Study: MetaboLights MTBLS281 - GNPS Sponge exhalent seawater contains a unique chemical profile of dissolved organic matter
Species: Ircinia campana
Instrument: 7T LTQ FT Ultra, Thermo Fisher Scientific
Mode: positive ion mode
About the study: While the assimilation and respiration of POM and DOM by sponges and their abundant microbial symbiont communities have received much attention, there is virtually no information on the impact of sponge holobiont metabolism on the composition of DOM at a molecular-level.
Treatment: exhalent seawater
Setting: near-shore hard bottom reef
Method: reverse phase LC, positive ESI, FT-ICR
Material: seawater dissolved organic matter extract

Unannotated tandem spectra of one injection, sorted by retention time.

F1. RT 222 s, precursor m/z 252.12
164.0174;7, 180.0422;2, 190.2146;4, 192.0135;13, 194.1611;3, 205.0488;3, 206.0425;10, 206.9779;4, 207.9682;7, 209.9050;3, 216.0450;5, 220.0390;12, 224.0945;5, 233.2237;6, 234.1317;100, 235.0193;10

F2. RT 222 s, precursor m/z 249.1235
150.0116;4, 163.0592;6, 165.0723;3, 174.9708;3, 175.9805;4, 186.9353;8, 187.9846;6, 189.0707;10, 190.0265;9, 191.0055;5, 193.0031;7, 202.1806;6, 203.0798;17, 204.1558;10, 205.0849;22, 206.1282;11, 207.0475;11, 212.1905;3, 213.1828;6, 217.0845;5, 218.0633;6, 218.9895;5, 220.1843;5, 221.0051;10, 230.0422;22, 231.0268;100, 232.0879;32, 233.0291;4

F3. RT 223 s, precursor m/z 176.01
87.8794;2, 88.8978;3, 97.9102;6, 102.0424;3, 115.9846;34, 119.1129;3, 129.9407;12, 131.0655;6, 132.0940;4, 132.9266;7, 134.0645;8, 134.9974;4, 144.0282;9, 146.1553;6, 146.9709;3, 147.9877;21, 157.0137;7, 158.0014;100, 159.0682;17, 160.0926;6

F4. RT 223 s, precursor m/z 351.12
176.1783;2, 253.2070;3, 259.0987;3, 262.1251;2, 277.2861;3, 287.0815;5, 289.1399;8, 290.0601;5, 291.2253;4, 292.2402;3, 294.0102;2, 295.0018;2, 305.0986;13, 306.1249;8, 307.0849;12, 315.0370;13, 323.0443;5, 332.1172;18, 333.0366;100, 334.1221;30

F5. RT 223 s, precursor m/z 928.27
355.0388;11, 447.3747;10, 456.3282;17, 457.1609;16, 474.1861;35, 515.3295;15, 573.9960;22, 583.0106;22, 607.3629;17, 631.5596;16, 638.1973;17, 650.2087;27, 661.9247;10, 693.2000;31, 714.8217;23, 718.1051;16, 728.5060;30, 752.0778;13, 763.5212;17, 768.4394;19, 774.0025;9, 804.3635;15, 818.0840;13, 829.1238;29, 831.8843;17, 891.3207;16, 892.4155;10, 909.1389;100

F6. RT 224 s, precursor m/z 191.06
104.8549;3, 107.0099;6, 122.0151;2, 122.9899;6, 130.9109;21, 131.9614;3, 134.9558;6, 144.9654;26, 145.8608;5, 146.9607;12, 147.9070;5, 149.0245;18, 149.8558;35, 156.0724;3, 159.1643;8, 160.9785;5, 162.1698;9, 163.1018;14, 164.1425;9, 171.9767;8, 172.9745;100, 173.8573;23, 176.0699;3, 182.1916;14

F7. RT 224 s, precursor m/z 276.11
160.1781;2, 162.1112;3, 174.0567;3, 186.0004;4, 188.0243;5, 189.9783;4, 202.0218;4, 204.0532;5, 212.2029;5, 214.1237;10, 215.0185;3, 216.0744;11, 217.0552;4, 218.0376;3, 230.1443;20, 231.0404;5, 232.0865;11, 234.0234;4, 240.2272;7, 241.0019;2, 245.1058;2, 246.1884;3, 247.2119;3, 248.1946;9, 254.9882;3, 257.1018;9, 258.1276;100, 259.0880;22

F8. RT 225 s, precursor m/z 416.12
255.2466;3, 268.3032;2, 328.0564;3, 338.4016;2, 351.2474;3, 352.1581;8, 353.0196;3, 354.2451;6, 355.0761;5, 356.3353;5, 362.9043;4, 369.1567;2, 370.1208;18, 371.0652;4, 372.1967;15, 380.0305;16, 381.0407;14, 385.2381;3, 397.0955;3, 397.6595;11, 398.2082;100, 399.0104;36

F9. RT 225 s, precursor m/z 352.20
174.1433;4, 246.0094;2, 247.9668;3, 262.1063;2, 263.1989;4, 274.2105;2, 288.1192;4, 290.0446;4, 291.1897;4, 292.0005;4, 293.2101;3, 298.8867;2, 306.0100;11, 307.0955;5, 308.0416;15, 309.1933;3, 316.1976;9, 317.1370;6, 324.0780;3, 334.1103;100, 335.0601;28

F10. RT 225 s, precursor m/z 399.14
287.2931;2, 308.9517;3, 319.0421;3, 335.1271;4, 336.0915;3, 337.2059;6, 338.0809;5, 339.1987;4, 341.1934;2, 345.1465;2, 353.1909;7, 354.1380;8, 355.1361;18, 356.1984;5, 363.0681;16, 364.0768;5, 369.2557;4, 371.0887;3, 380.3642;5, 381.1108;100, 382.1551;25, 390.0475;4

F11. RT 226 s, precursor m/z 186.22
88.0022;11, 97.9357;11, 112.0513;8, 114.0088;3, 115.9995;13, 118.1265;11, 125.8978;24, 127.0455;6, 129.1138;2, 130.0372;4, 140.0030;22, 141.0813;8, 141.9753;8, 144.0068;29, 150.1597;7, 150.9700;2, 154.1476;3, 155.0620;2, 155.8549;5, 158.0229;8, 168.0523;100, 169.0510;10

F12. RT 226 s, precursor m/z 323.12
243.0775;2, 259.0222;3, 261.0569;10, 262.0870;3, 263.0449;8, 277.0911;15, 277.9816;3, 279.1645;17, 287.0523;10, 287.9886;4, 293.0507;3, 295.0599;5, 304.2272;3, 305.0477;100, 306.0557;19

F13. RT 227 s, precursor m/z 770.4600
312.0122;6, 400.0976;7, 414.3420;8, 427.0614;5, 442.2276;6, 552.3994;9, 573.1693;6, 576.0734;16, 594.3912;6, 601.0856;7, 628.3071;9, 673.9484;5, 689.0940;7, 690.4865;11, 708.1467;23, 709.2017;13, 710.1636;10, 715.9776;5, 724.2316;5, 726.1968;14, 727.1646;7, 734.1514;22, 735.0859;10, 738.2047;8, 742.1640;8, 745.8112;5, 752.1065;100, 753.0892;26

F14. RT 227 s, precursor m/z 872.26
282.3292;24, 368.1454;14, 445.0873;15, 464.3114;30, 471.0042;18, 502.7328;21, 520.2010;15, 529.1053;39, 620.4307;16, 638.3892;35, 642.1458;21, 673.1652;28, 707.6529;27, 755.3915;22, 756.1620;17, 762.8434;34, 767.1553;32, 773.9147;21, 789.7668;17, 800.2520;22, 809.9661;27, 827.9411;52, 836.2419;27, 845.2144;26, 853.0759;27, 854.0039;100, 854.8340;29, 862.6830;40

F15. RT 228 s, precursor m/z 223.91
84.0381;4, 123.9960;4, 149.9076;10, 160.9484;7, 162.0640;4, 162.9860;12, 164.0528;22, 164.8995;12, 166.0403;8, 166.9966;4, 177.1144;21, 178.1425;27, 179.0758;21, 180.0271;51, 181.0054;13, 182.0308;11, 182.9507;6, 186.9982;4, 188.0475;5, 192.0201;4, 193.0801;6, 194.1218;9, 194.9047;15, 196.1576;11, 205.0511;74, 206.0378;100, 207.0178;21, 208.2574;4

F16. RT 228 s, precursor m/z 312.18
194.2243;2, 208.1300;3, 222.1616;3, 238.1132;12, 248.1361;3, 250.2289;9, 252.2023;8, 253.0145;4, 254.1126;2, 256.1032;2, 266.1211;15, 268.2113;13, 276.0732;7, 277.1921;4, 284.0243;4, 294.0760;100, 294.9807;18

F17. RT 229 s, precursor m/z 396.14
249.9423;2, 292.1215;2, 306.2898;2, 308.1033;2, 316.3051;3, 322.2321;2, 332.1287;6, 334.1764;6, 335.2624;2, 336.2052;4, 337.0216;4, 350.0594;13, 351.2141;6, 352.1279;14, 360.0466;13, 361.1891;7, 364.0562;2, 368.2374;5, 378.0433;100, 379.0650;26, 386.8405;3

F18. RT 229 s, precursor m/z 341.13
259.0112;2, 277.1815;3, 279.0695;3, 281.0851;7, 282.2093;2, 295.1038;11, 296.0337;3, 297.0302;10, 298.1011;3, 299.2386;2, 305.0598;12, 306.1235;2, 309.0955;4, 313.0960;7, 322.1534;3, 323.0993;100, 324.0654;23

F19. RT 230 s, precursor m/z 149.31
57.9722;3, 70.0332;5, 86.9226;19, 93.0094;19, 98.0737;7, 103.9164;11, 105.0394;18, 106.1106;16, 107.0697;40, 107.9997;11, 110.9671;4, 113.0833;2, 113.9638;9, 114.9615;3, 118.0959;10, 120.9581;73, 122.0996;17, 122.9473;7, 128.0847;12, 131.0749;100, 131.9098;84, 132.9435;11, 139.9308;10

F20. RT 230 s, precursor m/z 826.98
342.2506;16, 358.1074;12, 428.1721;14, 474.4048;15, 504.0835;16, 529.2161;36, 558.2863;26, 612.6028;12, 631.1863;15, 641.4752;15, 652.3066;16, 679.2310;23, 704.3104;14, 710.7677;23, 713.2653;29, 715.3054;28, 720.1906;26, 747.6635;28, 764.4705;24, 783.1980;39, 786.2124;32, 790.0529;13, 790.5933;16, 791.1774;49, 804.3704;50, 808.2584;100, 809.0602;85, 810.2893;30

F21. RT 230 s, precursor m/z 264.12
160.0405;5, 202.0550;3, 204.1044;4, 218.1251;11, 220.1323;9, 222.1176;2, 227.9960;3, 236.1512;5, 246.0659;100, 247.0583;5

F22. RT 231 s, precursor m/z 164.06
104.8754;5, 112.9818;3, 121.8536;100, 125.9701;8, 136.0580;3, 145.8983;5, 146.8916;18

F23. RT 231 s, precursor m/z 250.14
144.0647;4, 168.9510;5, 174.0610;3, 176.0605;5, 176.9889;3, 178.1488;2, 188.0091;5, 189.0616;5, 190.0919;8, 191.1071;5, 192.1052;3, 201.0077;24, 204.1106;15, 205.0037;5, 206.1103;15, 207.1364;4, 214.1846;2, 220.2154;3, 222.1867;4, 230.9990;2, 232.0517;100, 233.0277;15, 240.7873;2

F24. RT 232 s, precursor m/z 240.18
150.1617;9, 166.1076;6, 180.0821;3, 194.1435;7, 195.0224;100, 196.1745;4, 198.1284;2, 204.0874;2, 212.1333;8, 221.9967;45, 223.0584;5

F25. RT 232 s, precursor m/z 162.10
71.8791;8, 80.8780;16, 83.9545;2, 86.1015;4, 115.8852;3, 116.9311;8, 118.8538;37, 119.8617;95, 126.0189;100, 133.9875;8, 135.1416;4, 138.0132;4, 144.0208;18, 145.0221;4, 153.1330;6

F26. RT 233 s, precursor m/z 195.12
88.8630;94, 106.9213;10, 132.9441;100, 137.9683;6, 139.1117;3, 149.0556;5, 149.9410;2, 150.9531;21, 167.0072;5, 176.1013;2, 177.0427;63, 177.9779;7

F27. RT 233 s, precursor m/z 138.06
68.9194;8, 82.0693;5, 84.9129;3, 94.9332;29, 95.8792;100, 96.9167;22, 98.0575;17, 101.8521;3, 107.0871;4, 109.9459;65, 110.9371;28, 119.9518;65, 121.0974;57, 123.1667;20

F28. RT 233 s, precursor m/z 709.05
244.3082;4, 339.2426;4, 355.1423;6, 371.1768;5, 430.1132;5, 448.1570;3, 471.9832;3, 482.3055;4, 521.2695;6, 580.2487;4, 593.4504;3, 629.2202;11, 645.0588;7, 646.1545;8, 655.2991;5, 659.3159;5, 663.1834;11, 664.0153;6, 664.5234;11, 665.2988;10, 668.1755;10, 672.1592;5, 673.0382;39, 674.0527;11, 690.1344;32, 691.0209;100, 692.0545;10, 699.2614;19

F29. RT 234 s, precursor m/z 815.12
458.9995;19, 551.0277;11, 565.2206;23, 588.8769;16, 589.8160;21, 594.6659;26, 601.9092;16, 603.4706;13, 612.3975;12, 673.8168;21, 691.3023;12, 696.5774;16, 709.2306;11, 733.6604;25, 735.1979;27, 738.2583;19, 743.3181;10, 756.2473;13, 760.6766;10, 771.3535;24, 772.4900;16, 778.0504;12, 778.6277;15, 779.2563;18, 787.3179;22, 796.0538;35, 797.0404;100, 797.5597;22

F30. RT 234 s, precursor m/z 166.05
91.8762;24, 106.8893;6, 112.9770;3, 119.9792;4, 122.8466;3, 123.8489;100, 124.9053;3, 135.9931;2, 138.0560;8, 147.9401;28, 148.9384;20

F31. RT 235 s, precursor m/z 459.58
343.1433;3, 352.2496;3, 370.2226;4, 371.2209;3, 379.0802;3, 395.0304;3, 396.0003;3, 397.0785;7, 398.1939;5, 399.1051;4, 399.8684;3, 405.9418;3, 407.0212;4, 413.0257;8, 414.2147;7, 415.1988;23, 416.0797;13, 423.0552;14, 424.0020;15, 425.0049;11, 427.9533;3, 430.1966;3, 431.3037;5, 432.1670;3, 440.9601;100, 442.0454;84, 442.8966;18, 449.9925;5

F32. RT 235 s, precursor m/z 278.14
175.2067;3, 178.0246;3, 180.1156;3, 190.0728;5, 192.0908;4, 196.0781;24, 203.2130;3, 204.1788;4, 205.1780;5, 214.1253;3, 215.1505;3, 216.0422;12, 217.0370;7, 218.0766;7, 218.9886;4, 232.0216;17, 233.0312;8, 234.0421;18, 235.1546;5, 236.1286;6, 242.1687;11, 246.1643;3, 248.2355;5, 250.2171;7, 259.1542;6, 260.1337;100, 261.0263;24, 269.1570;5

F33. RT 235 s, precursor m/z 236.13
146.9778;3, 148.0977;3, 152.0947;3, 159.9516;2, 162.1344;3, 164.1044;5, 174.1812;3, 175.0615;2, 176.0174;10, 178.1475;4, 180.1057;13, 190.0523;19, 191.1811;4, 192.0906;16, 193.0800;5, 194.2163;8, 200.2254;5, 206.1598;3, 208.0602;13, 218.0149;100, 219.1178;25, 221.2067;6, 227.0648;4

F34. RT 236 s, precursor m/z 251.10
175.0543;2, 175.9425;4, 177.9567;3, 189.0742;8, 190.0465;4, 191.0551;5, 191.9711;3, 193.0388;2, 193.8561;2, 201.0617;3, 204.1763;4, 205.0620;12, 206.0573;5, 207.1053;44, 208.1542;3, 209.1563;3, 215.0359;3, 219.0699;2, 221.1384;2, 222.1286;3, 223.1377;4, 229.9808;2, 232.1150;23, 233.0015;100, 234.0623;10

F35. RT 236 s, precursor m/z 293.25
128.0255;100, 165.1044;2, 178.0243;2, 190.1044;2, 205.1915;3, 206.0785;5, 208.0575;6, 220.9783;3, 229.0597;3, 230.1031;3, 231.1061;5, 232.0664;3, 233.1611;5, 234.2149;7, 247.0151;15, 248.1062;12, 249.0187;26, 250.0717;5, 251.1418;2, 257.0124;8, 258.1987;7, 261.0365;4, 263.2620;5, 265.1893;11, 266.1296;2, 275.0494;87, 276.0712;37, 284.2032;2

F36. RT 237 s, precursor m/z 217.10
127.1474;5, 130.9253;4, 135.0971;4, 142.0399;6, 145.0910;3, 146.1527;4, 152.1636;3, 154.9550;17, 156.0733;4, 156.8649;8, 158.0129;15, 159.2084;3, 171.0375;11, 172.1618;10, 173.0152;53, 174.0943;7, 175.1193;16, 176.1167;3, 181.0447;7, 184.9713;14, 188.1810;5, 189.0905;21, 189.9127;9, 198.1306;17, 199.0945;100, 200.1126;29, 204.8601;4, 208.0941;16

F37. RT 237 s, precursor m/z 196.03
89.9526;34, 104.9863;3, 107.0505;10, 108.0433;4, 117.9030;14, 119.9849;8, 121.9119;78, 132.9609;57, 133.9670;20, 135.0309;3, 136.0032;7, 136.9089;6, 137.9712;14, 138.9662;12, 150.0817;11, 150.9863;25, 152.1613;9, 153.0149;5, 153.9689;44, 154.9190;5, 160.1292;3, 161.0916;3, 166.9660;10, 168.0639;10, 177.0450;42, 178.0148;100, 179.0114;18, 187.0696;4

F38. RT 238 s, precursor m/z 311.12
153.1355;2, 181.1248;2, 182.0586;3, 236.2330;2, 239.0854;2, 247.0106;3, 249.0755;5, 250.1024;2, 251.0839;6, 252.2592;3, 265.0758;14, 266.0270;3, 267.0914;10, 268.1041;3, 275.0083;11, 276.1290;4, 283.1015;6, 293.0851;100, 294.0829;22, 302.1082;2

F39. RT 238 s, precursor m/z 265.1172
161.0571;2, 203.1243;7, 203.9628;3, 205.0974;4, 206.0318;2, 209.2149;2, 219.0715;14, 220.0417;3, 221.0758;19, 222.0748;2, 223.0114;4, 229.2078;3, 235.0404;3, 237.1820;4, 247.1023;100, 248.0717;11

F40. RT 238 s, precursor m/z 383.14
293.1657;2, 302.9966;2, 321.1399;6, 322.0927;3, 323.1131;4, 337.0955;11, 338.1771;3, 339.0859;10, 347.0387;15, 348.0349;2, 351.2393;2, 355.2517;3, 365.1071;100, 366.0499;16

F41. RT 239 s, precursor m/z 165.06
83.0748;2, 90.9636;4, 102.0242;3, 105.8566;8, 108.9781;8, 113.9868;5, 121.0355;2, 121.8568;67, 122.8769;100, 124.1354;3, 136.9715;6, 138.1002;6, 146.9064;10, 147.9584;28, 156.1962;3

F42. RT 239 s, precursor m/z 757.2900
261.2165;7, 318.2773;9, 401.2790;14, 531.1706;10, 542.1835;7, 556.1159;10, 565.1996;6, 568.0638;8, 570.1138;11, 617.2231;17, 664.4114;7, 666.8980;14, 668.8847;8, 692.9968;7, 694.9879;8, 696.3037;11, 697.0502;9, 700.9771;9, 703.0364;12, 711.6041;10, 713.4958;8, 721.2024;29, 722.1052;22, 735.4176;12, 737.3368;5, 738.5699;21, 739.0907;100, 740.2040;16

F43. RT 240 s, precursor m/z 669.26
259.0256;8, 318.1396;5, 326.2849;6, 339.0497;11, 368.3483;5, 370.3112;5, 427.4703;5, 442.1693;5, 460.9616;5, 474.2580;5, 481.1429;5, 505.2466;7, 568.3998;6, 598.0540;13, 605.3565;9, 607.2039;26, 615.3966;6, 616.0537;8, 623.0581;6, 625.1852;27, 632.7688;15, 634.0450;16, 639.1502;9, 641.3215;9, 642.3138;8, 651.1927;100, 652.0609;34, 652.9561;5

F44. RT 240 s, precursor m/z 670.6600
318.2127;6, 354.3082;8, 431.3513;5, 459.8633;9, 509.0361;5, 524.9995;6, 538.9634;5, 563.7054;5, 569.2134;4, 582.1326;8, 590.2413;6, 606.2281;4, 607.1549;4, 608.1564;15, 609.1237;17, 616.2562;14, 617.2385;8, 619.1879;7, 626.1526;24, 626.7070;5, 627.5181;4, 634.3519;6, 634.9855;9, 638.1433;4, 647.1918;6, 652.1249;100, 653.0476;63, 653.9871;8

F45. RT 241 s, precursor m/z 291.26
128.0701;100, 218.0377;3, 220.1879;2, 228.0716;3, 229.1636;2, 229.9653;4, 232.0325;4, 245.0988;6, 246.0522;10, 247.0131;7, 248.0707;3, 249.0418;2, 255.1462;4, 259.1811;3, 263.1745;3, 273.0328;41, 274.1375;23, 275.1549;2

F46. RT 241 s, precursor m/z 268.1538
149.9973;2, 154.1237;2, 164.0694;3, 177.9392;3, 180.0011;3, 191.9720;3, 194.0646;11, 198.0379;3, 204.1193;5, 206.1194;7, 208.0671;11, 209.0668;3, 222.0248;22, 223.0110;6, 224.1159;13, 225.9092;5, 232.0722;8, 233.0878;2, 236.1148;4, 238.2418;3, 240.2671;4, 250.1128;100, 251.0368;14

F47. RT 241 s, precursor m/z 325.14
219.1601;2, 235.0908;2, 245.1334;2, 261.1362;4, 261.9078;3, 263.1199;9, 264.0816;3, 265.0156;3, 268.0543;24, 269.0971;41, 279.1059;13, 280.0277;4, 281.2268;12, 289.1212;8, 289.9610;3, 297.1562;4, 307.0385;100, 308.0158;16

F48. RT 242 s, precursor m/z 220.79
89.9346;12, 124.0130;5, 135.1230;4, 136.0833;4, 137.0701;4, 146.1284;7, 146.9909;5, 160.0914;9, 160.9957;13, 162.0503;8, 163.1340;3, 165.1236;4, 174.0950;32, 174.9845;70, 176.0485;47, 177.0518;30, 178.0647;14, 179.1210;8, 184.0029;9, 190.1062;4, 191.0388;7, 192.0998;5, 193.0156;14, 202.0572;92, 203.0265;100, 204.1125;23, 205.1086;10, 211.8785;6

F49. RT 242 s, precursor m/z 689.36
457.2065;4, 481.1359;3, 493.6967;2, 508.1606;3, 514.0681;6, 542.2332;2, 543.3162;6, 560.3037;5, 585.3122;3, 609.0466;8, 614.2413;2, 624.8399;5, 627.2416;11, 629.8061;2, 635.0358;2, 639.0998;3, 643.2657;2, 645.1342;24, 647.8867;3, 653.1052;14, 653.7584;6, 661.4820;4, 662.0712;3, 665.7473;3, 671.0205;100, 672.0636;36, 678.6532;3, 679.4728;4

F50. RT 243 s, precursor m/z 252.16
160.0091;2, 163.9706;3, 177.9783;2, 190.1183;4, 192.0159;4, 206.0667;7, 208.0338;10, 209.0644;2, 215.9860;4, 220.9183;2, 222.1823;2, 222.9783;3, 224.0978;4, 233.1290;4, 234.0949;100, 235.0677;10

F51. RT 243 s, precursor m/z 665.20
318.0286;4, 408.1339;6, 419.1178;9, 484.9076;4, 501.8227;4, 526.6619;5, 547.3820;6, 554.4862;9, 594.1068;7, 600.6450;7, 602.1233;9, 602.8565;10, 610.3652;4, 611.8241;5, 619.1326;6, 620.2883;12, 621.1253;30, 628.8597;8, 629.3877;8, 630.0573;7, 634.9193;6, 637.0701;5, 646.0795;7, 646.9463;100, 647.9469;43, 653.7211;4, 655.8116;7, 656.5629;6
